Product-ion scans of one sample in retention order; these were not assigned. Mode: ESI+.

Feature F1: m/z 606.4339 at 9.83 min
177.087 : 191
217.118 : 281
235.132 : 429
258.146 : 310
276.157 : 999
322.162 : 569
336.179 : 513
382.184 : 211
434.290 : 350
606.428 : 360

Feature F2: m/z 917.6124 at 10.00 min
415.171 : 737
471.235 : 861
472.237 : 292
527.299 : 999
528.302 : 363
581.236 : 731
619.290 : 248
637.298 : 473
693.366 : 341
731.415 : 269

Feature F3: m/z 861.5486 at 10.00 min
415.175 : 973
416.181 : 281
471.239 : 999
472.237 : 225
527.301 : 993
528.300 : 323
563.234 : 189
581.239 : 395
637.304 : 191
675.356 : 170

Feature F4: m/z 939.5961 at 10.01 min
415.172 : 64
471.236 : 71
472.237 : 60
527.302 : 80
528.308 : 85
638.308 : 62
676.335 : 61
693.359 : 59
694.378 : 66
939.595 : 999

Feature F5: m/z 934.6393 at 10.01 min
415.174 : 537
471.232 : 547
527.301 : 999
528.301 : 391
581.237 : 571
637.312 : 490
638.310 : 454
693.363 : 420
694.362 : 388
749.429 : 513

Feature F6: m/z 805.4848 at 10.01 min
149.057 : 286
415.173 : 999
416.175 : 455
471.233 : 601
472.236 : 195
527.296 : 561
528.293 : 230
563.220 : 206
581.237 : 215
619.282 : 187

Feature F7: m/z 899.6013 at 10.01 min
114.068 : 37
137.060 : 38
163.073 : 38
166.058 : 44
219.170 : 401
220.183 : 65
329.096 : 40
329.146 : 68
389.144 : 42
899.600 : 999

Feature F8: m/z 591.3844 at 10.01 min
139.073 : 179
149.059 : 132
169.089 : 147
185.080 : 131
195.063 : 136
211.059 : 165
213.073 : 594
479.259 : 232
481.275 : 151
591.383 : 999

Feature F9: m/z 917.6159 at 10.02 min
415.175 : 808
471.237 : 881
472.237 : 258
527.302 : 999
528.301 : 278
563.227 : 205
581.238 : 554
582.246 : 208
637.299 : 396
693.363 : 257

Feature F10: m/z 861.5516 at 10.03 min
415.171 : 999
416.173 : 177
471.231 : 719
472.239 : 309
527.296 : 708
528.298 : 240
563.220 : 277
581.232 : 327
619.283 : 160
675.343 : 164

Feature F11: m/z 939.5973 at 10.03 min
472.237 : 53
527.307 : 56
528.304 : 43
581.240 : 64
638.302 : 78
693.352 : 49
694.368 : 49
750.431 : 52
751.432 : 55
939.595 : 999

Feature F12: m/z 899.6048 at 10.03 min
128.962 : 40
219.174 : 543
220.180 : 50
261.176 : 68
329.154 : 41
375.309 : 43
411.245 : 54
522.241 : 47
681.440 : 42
899.610 : 999

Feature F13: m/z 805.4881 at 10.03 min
149.060 : 140
415.174 : 999
416.176 : 303
471.238 : 736
472.241 : 296
527.305 : 627
528.305 : 155
563.231 : 301
581.239 : 148
619.284 : 137

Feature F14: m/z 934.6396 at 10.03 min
471.231 : 364
527.296 : 999
528.301 : 298
581.241 : 462
637.297 : 763
638.301 : 357
639.424 : 336
693.356 : 421
749.423 : 275
750.427 : 291

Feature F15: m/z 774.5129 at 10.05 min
197.080 : 86
306.170 : 108
334.161 : 280
337.132 : 87
344.181 : 77
433.317 : 91
563.372 : 105
714.489 : 149
772.497 : 130
774.517 : 999

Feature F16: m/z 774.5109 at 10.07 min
209.081 : 61
253.101 : 100
334.163 : 56
352.162 : 118
363.179 : 57
385.186 : 79
712.476 : 62
714.488 : 83
772.492 : 99
774.514 : 999

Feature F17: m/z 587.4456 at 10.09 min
137.061 : 75
177.088 : 999
178.094 : 86
193.119 : 354
211.059 : 142
213.073 : 273
281.177 : 72
309.205 : 141
441.313 : 82
469.344 : 102

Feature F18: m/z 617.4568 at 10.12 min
123.040 : 84
177.087 : 999
178.087 : 88
193.115 : 137
195.097 : 112
265.173 : 145
281.171 : 132
309.205 : 153
329.152 : 103
441.318 : 89

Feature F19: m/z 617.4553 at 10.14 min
109.099 : 82
177.085 : 999
179.067 : 110
193.117 : 297
265.177 : 351
281.173 : 118
304.187 : 95
309.197 : 286
337.233 : 125
615.468 : 128

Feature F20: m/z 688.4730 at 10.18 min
251.088 : 138
269.102 : 102
290.134 : 72
308.148 : 178
329.161 : 66
516.325 : 123
628.452 : 174
629.460 : 76
686.455 : 133
688.473 : 999

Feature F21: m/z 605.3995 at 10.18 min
225.074 : 419
226.087 : 180
233.128 : 164
251.133 : 176
329.158 : 120
363.260 : 135
493.279 : 340
545.384 : 151
603.448 : 232
605.402 : 999

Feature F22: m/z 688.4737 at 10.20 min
251.090 : 129
262.141 : 58
269.102 : 53
308.148 : 164
309.149 : 55
516.327 : 87
576.351 : 74
628.455 : 144
686.452 : 120
688.475 : 999

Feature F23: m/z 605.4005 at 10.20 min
179.071 : 171
189.053 : 105
207.062 : 97
225.075 : 612
493.273 : 175
545.376 : 166
546.378 : 117
602.429 : 261
603.445 : 182
605.399 : 999

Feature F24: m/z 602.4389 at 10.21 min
179.068 : 241
189.055 : 158
207.062 : 330
225.074 : 709
376.172 : 158
488.294 : 209
490.307 : 265
545.381 : 190
600.407 : 195
602.440 : 999

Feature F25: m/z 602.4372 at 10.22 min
161.060 : 121
179.071 : 92
207.067 : 121
225.075 : 822
488.298 : 234
490.317 : 321
491.318 : 145
545.375 : 97
600.424 : 228
602.443 : 999

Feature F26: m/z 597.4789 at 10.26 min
190.121 : 258
192.139 : 378
218.116 : 236
225.071 : 175
236.129 : 317
262.102 : 354
264.121 : 999
282.132 : 275
376.176 : 169
488.291 : 399

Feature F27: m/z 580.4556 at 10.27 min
163.113 : 221
190.122 : 319
192.136 : 221
218.120 : 109
236.126 : 376
262.108 : 254
264.120 : 999
282.131 : 135
293.169 : 100
323.143 : 107

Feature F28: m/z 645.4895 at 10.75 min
123.043 : 95
177.088 : 999
178.091 : 158
181.081 : 126
193.118 : 233
265.175 : 188
309.202 : 241
310.212 : 85
329.155 : 133
337.232 : 202

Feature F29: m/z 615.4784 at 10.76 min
177.087 : 999
178.089 : 85
193.118 : 336
194.120 : 55
195.065 : 55
209.077 : 75
237.111 : 50
309.199 : 180
337.230 : 238
469.342 : 93

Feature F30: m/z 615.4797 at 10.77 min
177.087 : 999
178.089 : 51
193.119 : 281
223.056 : 46
241.068 : 58
309.203 : 169
337.232 : 195
338.232 : 46
469.349 : 119
497.377 : 47

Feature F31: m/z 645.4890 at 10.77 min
177.086 : 999
178.091 : 163
193.113 : 180
197.078 : 60
249.147 : 48
255.117 : 47
265.175 : 268
309.196 : 174
337.233 : 189
469.349 : 62

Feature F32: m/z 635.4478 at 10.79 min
123.044 : 83
253.138 : 96
303.112 : 85
307.143 : 122
325.125 : 103
521.301 : 188
523.325 : 310
525.331 : 85
633.433 : 398
635.448 : 999

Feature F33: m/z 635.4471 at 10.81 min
123.041 : 102
138.064 : 87
195.105 : 89
291.112 : 90
293.176 : 87
329.156 : 94
349.193 : 129
523.340 : 160
633.438 : 475
635.451 : 999

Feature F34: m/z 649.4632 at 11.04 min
190.122 : 79
213.073 : 212
255.110 : 60
286.139 : 199
304.152 : 78
322.168 : 106
535.327 : 101
537.338 : 152
647.444 : 402
649.461 : 999

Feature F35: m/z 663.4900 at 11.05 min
137.056 : 130
177.084 : 146
235.123 : 120
237.149 : 107
399.194 : 111
421.270 : 134
576.461 : 241
607.393 : 155
645.485 : 194
663.499 : 999

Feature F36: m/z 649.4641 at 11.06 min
123.042 : 72
137.057 : 62
213.073 : 325
286.142 : 69
535.319 : 78
537.337 : 287
589.448 : 64
647.446 : 373
647.501 : 62
649.465 : 999

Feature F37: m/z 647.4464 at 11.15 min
211.058 : 445
213.072 : 453
221.117 : 159
255.117 : 170
474.295 : 177
535.315 : 147
535.335 : 205
587.427 : 149
589.445 : 230
647.447 : 999

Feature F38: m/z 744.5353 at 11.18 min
123.039 : 77
237.106 : 72
251.089 : 93
269.093 : 92
308.152 : 102
309.150 : 76
684.504 : 124
685.510 : 82
742.517 : 137
744.533 : 999

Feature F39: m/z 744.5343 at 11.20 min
123.041 : 95
137.056 : 96
211.095 : 63
251.089 : 78
290.142 : 63
308.148 : 94
309.163 : 79
684.508 : 80
742.524 : 134
744.538 : 999

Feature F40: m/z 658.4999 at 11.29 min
207.071 : 74
221.111 : 89
225.079 : 217
329.154 : 86
544.354 : 173
546.377 : 367
547.377 : 80
601.451 : 86
656.485 : 625
658.501 : 999

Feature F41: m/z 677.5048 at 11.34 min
166.090 : 118
181.083 : 230
209.075 : 284
237.115 : 119
329.158 : 143
369.185 : 115
421.225 : 128
435.281 : 178
590.470 : 217
677.505 : 999

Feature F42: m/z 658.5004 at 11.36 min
225.076 : 112
251.238 : 47
280.262 : 99
308.256 : 88
434.250 : 67
544.377 : 47
546.377 : 211
547.386 : 53
656.481 : 141
658.502 : 999

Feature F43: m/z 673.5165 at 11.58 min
177.086 : 999
178.088 : 81
193.120 : 246
207.094 : 99
237.107 : 75
265.170 : 76
337.230 : 465
425.321 : 76
497.380 : 116
671.539 : 75

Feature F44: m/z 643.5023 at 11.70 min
177.086 : 999
178.089 : 110
181.091 : 98
193.077 : 64
193.121 : 411
263.160 : 58
337.234 : 486
338.236 : 121
343.170 : 61
497.369 : 273

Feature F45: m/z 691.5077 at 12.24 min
191.046 : 71
209.073 : 118
256.126 : 75
269.134 : 74
375.255 : 83
467.253 : 126
579.381 : 105
633.313 : 70
689.493 : 418
691.510 : 999

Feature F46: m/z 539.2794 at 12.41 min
121.063 : 77
181.081 : 56
252.267 : 115
264.267 : 999
265.102 : 56
265.269 : 243
282.277 : 84
293.134 : 127
295.126 : 94
309.165 : 80

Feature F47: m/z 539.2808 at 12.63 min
123.045 : 93
181.081 : 165
223.089 : 106
235.126 : 117
237.108 : 97
264.267 : 999
265.272 : 478
282.277 : 183
283.283 : 108
409.192 : 103

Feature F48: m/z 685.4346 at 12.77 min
179.071 : 76
181.082 : 94
195.099 : 144
223.094 : 128
237.103 : 84
251.125 : 114
261.064 : 84
307.154 : 80
369.200 : 82
685.442 : 999

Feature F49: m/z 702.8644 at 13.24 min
90.977 : 46
136.003 : 40
158.961 : 122
226.951 : 999
227.951 : 47
253.140 : 43
294.942 : 103
362.925 : 102
429.040 : 44
430.921 : 38

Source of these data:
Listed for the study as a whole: Homo sapiens, Bacteria
Mass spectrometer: Orbitrap Fusion
Preparation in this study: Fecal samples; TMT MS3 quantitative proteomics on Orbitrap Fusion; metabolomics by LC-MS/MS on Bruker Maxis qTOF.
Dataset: UC Severity Multiomics MSV000082094
